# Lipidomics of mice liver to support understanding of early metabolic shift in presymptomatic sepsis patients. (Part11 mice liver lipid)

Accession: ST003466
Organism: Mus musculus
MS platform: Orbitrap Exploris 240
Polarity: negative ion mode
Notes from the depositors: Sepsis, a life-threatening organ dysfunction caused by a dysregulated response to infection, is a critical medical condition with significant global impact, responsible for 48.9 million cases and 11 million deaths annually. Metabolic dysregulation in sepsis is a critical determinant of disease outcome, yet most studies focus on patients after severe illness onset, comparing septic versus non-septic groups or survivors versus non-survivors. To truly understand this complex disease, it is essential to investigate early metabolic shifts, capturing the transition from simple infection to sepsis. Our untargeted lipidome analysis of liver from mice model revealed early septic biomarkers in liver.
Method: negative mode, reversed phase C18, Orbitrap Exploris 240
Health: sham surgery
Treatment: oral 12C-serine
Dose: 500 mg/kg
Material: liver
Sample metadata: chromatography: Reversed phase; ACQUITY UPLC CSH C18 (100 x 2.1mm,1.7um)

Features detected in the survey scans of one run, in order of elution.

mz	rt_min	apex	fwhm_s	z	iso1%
918.487	10.42	2.5e5	14	-	-
914.472	10.42	2.0e5	14	-	-
1028.145	10.42	2.0e5	10	-	-
1012.201	10.42	1.7e5	5	1	94
1010.477	10.42	1.6e5	3	-	-
1056.244	10.42	1.3e5	4	-	-
818.591	10.42	9.5e4	6	-	-
461.116	10.43	2.6e5	9	-	-
201.071	10.43	2.4e5	10	-	-
748.135	10.43	2.2e5	11	-	-
790.145	10.43	1.7e5	10	1	78
1048.445	10.43	1.6e5	15	-	-
462.116	10.43	1.5e5	5	-	-
1011.201	10.43	1.3e5	8	-	-
948.456	10.43	1.3e5	5	-	-
889.194	10.43	1.2e5	11	-	-
922.461	10.43	9.3e4	3	-	-
892.606	10.44	2.3e5	12	-	-
968.190	10.44	2.1e5	8	-	-
1050.252	10.44	2.0e5	11	-	-
949.510	10.44	1.6e5	14	-	-
830.542	10.44	1.2e5	12	-	-
203.087	10.45	5.7e5	11	-	-
909.206	10.45	5.0e5	10	1	64
1047.240	10.45	3.8e5	12	-	-
203.074	10.45	3.1e5	9	-	-
826.496	10.45	2.8e5	16	-	-
892.485	10.45	2.5e5	7	1	54
203.082	10.45	2.4e5	12	-	-
980.458	10.45	2.2e5	14	1	70
955.461	10.45	1.9e5	15	-	-
919.495	10.45	1.6e5	15	-	-
957.465	10.45	1.6e5	14	-	-
1023.212	10.45	1.4e5	10	-	-
507.121	10.45	1.1e5	11	-	-
891.191	10.45	1.0e5	10	-	-
880.520	10.46	5.2e5	13	1	62
900.520	10.46	3.3e5	13	-	-
1102.212	10.46	1.9e5	13	-	-
821.154	10.46	1.9e5	10	-	-
343.994	10.46	1.7e5	23	-	-
942.566	10.46	1.4e5	6	-	-
997.503	10.46	1.3e5	14	-	-
227.492	10.46	1.1e5	6	-	-
1038.425	10.46	1.1e5	8	-	-
840.471	10.46	1.0e5	6	-	-
965.488	10.47	7.0e5	16	-	-
1109.108	10.47	6.8e5	18	-	-
928.513	10.47	5.1e5	14	1	50
851.510	10.47	4.7e5	14	1	43
1121.135	10.47	2.1e5	16	-	-
837.535	10.47	2.1e5	10	-	-
789.144	10.47	2.0e5	11	-	-
1079.171	10.47	1.9e5	12	-	-
1113.149	10.47	1.7e5	5	-	-
1081.170	10.47	1.7e5	4	-	-
915.474	10.47	1.6e5	12	1	89
1111.106	10.47	1.5e5	16	-	-
1028.392	10.47	1.5e5	6	-	-
803.196	10.47	1.3e5	10	-	-
972.515	10.47	1.1e5	8	-	-
920.462	10.47	1.1e5	10	-	-
986.474	10.47	1.1e5	8	-	-
969.191	10.47	9.9e4	3	-	-
1027.455	10.48	2.3e5	15	-	-
887.486	10.48	2.2e5	17	-	-
1026.109	10.48	2.2e5	9	3	222
1026.145	10.48	1.9e5	8	-	-
899.505	10.48	1.4e5	12	-	-
729.178	10.48	1.0e5	6	-	-
824.497	10.49	7.0e5	16	1	45
911.463	10.49	2.6e5	8	1	86
901.522	10.49	2.1e5	8	-	-
829.534	10.49	2.0e5	12	-	-
1149.197	10.49	1.9e5	16	-	-
1027.107	10.49	1.8e5	9	-	-
1153.131	10.49	1.3e5	15	-	-
804.198	10.49	1.3e5	9	-	-
866.462	10.49	1.2e5	13	-	-
1078.464	10.49	1.2e5	16	-	-
1152.131	10.49	1.1e5	9	-	-
766.612	10.50	5.2e5	12	-	-
966.491	10.50	2.7e5	16	-	-
1048.238	10.50	2.0e5	11	-	-
766.656	10.50	1.6e5	12	-	-
1080.177	10.50	1.2e5	17	-	-
1049.450	10.50	9.6e4	8	-	-
1053.249	10.51	6.3e5	12	1	60
1162.430	10.51	1.7e5	19	-	-
882.521	10.51	1.5e5	12	-	-
948.456	10.51	1.5e5	7	-	-
1108.179	10.51	1.1e5	10	-	-
1169.120	10.51	9.9e4	12	-	-
850.500	10.52	4.9e5	13	-	-
948.507	10.52	2.5e5	15	-	-
390.095	10.52	1.2e5	10	-	-
930.520	10.52	9.0e4	6	-	-
1110.107	10.53	3.5e5	19	-	-
970.501	10.53	3.2e5	15	1	67
1175.152	10.53	2.9e5	14	1	94
743.543	10.53	2.7e5	20	1	27
1174.151	10.53	2.3e5	13	-	-
1095.444	10.53	1.9e5	17	-	-
597.100	10.53	1.5e5	8	-	-
956.455	10.53	1.2e5	18	-	-
1062.168	10.53	1.1e5	5	-	-
1142.084	10.53	1.0e5	11	1	87
835.581	10.53	9.8e4	5	-	-
1032.470	10.55	5.0e5	17	1	53
1166.121	10.55	4.0e5	16	1	74
954.126	10.55	1.7e5	8	3	156
1010.477	10.55	1.6e5	3	-	-
913.480	10.55	1.5e5	14	-	-
827.498	10.55	1.2e5	16	-	-
908.467	10.55	1.1e5	8	-	-
942.565	10.55	1.1e5	4	-	-
1164.122	10.56	3.4e5	16	1	98
1069.217	10.56	2.5e5	18	-	-
996.501	10.56	1.9e5	15	-	-
1137.246	10.56	1.7e5	12	-	-
1067.220	10.56	1.5e5	7	-	-
1163.432	10.56	1.4e5	5	-	-
641.106	10.56	1.4e5	6	1	65
1038.424	10.56	1.2e5	7	-	-
894.484	10.56	1.1e5	6	-	-
742.539	10.57	6.5e5	18	-	-
1145.199	10.57	5.2e5	8	1	89
595.101	10.57	4.3e5	8	1	62
1027.169	10.57	3.2e5	6	-	-
1026.170	10.57	2.7e5	6	-	-
1139.233	10.57	2.0e5	18	1	79
1068.221	10.57	2.0e5	8	-	-
1100.459	10.57	1.8e5	18	1	47
1177.151	10.57	1.7e5	14	-	-
421.226	10.57	1.3e5	18	-	-
1139.144	10.57	1.1e5	6	-	-
986.473	10.57	9.8e4	5	-	-
804.576	10.57	9.1e4	12	1	51
1016.492	10.57	9.0e4	5	-	-
970.439	10.58	1.5e5	18	-	-
978.496	10.58	1.0e5	3	-	-
984.457	10.58	9.5e4	4	-	-
955.122	10.58	9.3e4	5	-	-
1138.243	10.59	1.5e5	15	-	-
1081.177	10.59	1.0e5	10	-	-
1070.218	10.60	1.9e5	17	1	75
1164.203	10.60	1.0e5	8	1	71
860.541	10.61	2.6e5	11	1	74
922.513	10.61	1.5e5	9	1	59
1141.224	10.61	1.3e5	9	-	-
1230.419	10.61	9.4e4	4	-	-
978.156	10.61	9.3e4	7	1	73
1129.109	10.62	1.5e5	8	1	68
1011.201	10.62	1.2e5	12	1	94
990.501	10.62	9.2e4	9	1	55
803.105	10.64	1.3e5	10	-	-
893.155	10.65	3.7e5	11	1	82
965.195	10.65	2.8e5	14	-	-
875.145	10.65	1.3e5	13	1	87
200.859	10.66	9.7e4	5	-	-
969.190	10.68	1.1e5	13	-	-
584.526	10.69	1.4e5	11	1	46
868.606	10.78	1.3e5	15	1	54
249.978	10.83	3.7e5	4	-	-
352.853	10.83	1.6e5	4	-	-
1124.170	10.83	1.2e5	4	-	-
1126.169	10.83	1.1e5	4	-	-
313.968	10.83	1.0e5	5	-	-
998.076	10.83	9.2e4	3	-	-
219.845	10.84	4.8e5	151	-	-
778.338	10.84	2.6e5	11	1	49
786.369	10.84	1.7e5	9	1	51
261.892	10.84	1.4e5	46	-	-
231.917	10.84	1.1e5	22	-	-
776.340	10.86	2.9e5	10	-	-
308.907	10.86	9.0e4	154	-	-
705.512	10.87	1.8e5	10	1	42
977.152	10.87	1.2e5	10	1	80
777.473	10.88	3.3e5	9	1	44
773.499	10.88	1.4e5	9	1	48
819.595	10.88	1.3e5	13	-	-
811.529	10.89	4.1e5	11	1	29
880.606	10.89	3.2e5	12	-	-
743.139	10.89	2.8e5	9	1	75
764.581	10.89	1.1e5	13	-	-
777.344	10.90	1.2e5	10	-	-
1133.133	10.90	9.0e4	9	1	60
946.501	10.90	8.9e4	14	1	57
249.978	10.91	4.5e5	3	-	-
235.926	10.91	3.7e5	3	-	-
215.868	10.91	3.5e5	7	-	-
239.949	10.91	3.0e5	3	-	-
225.897	10.91	2.4e5	3	-	-
217.866	10.91	2.1e5	13	-	-
502.138	10.91	1.7e5	35	1	28
229.874	10.91	1.4e5	23	-	-
263.889	10.91	1.1e5	36	-	-
239.903	10.91	9.9e4	13	-	-
512.167	10.91	9.3e4	17	-	-
227.894	10.91	9.1e4	3	-	-
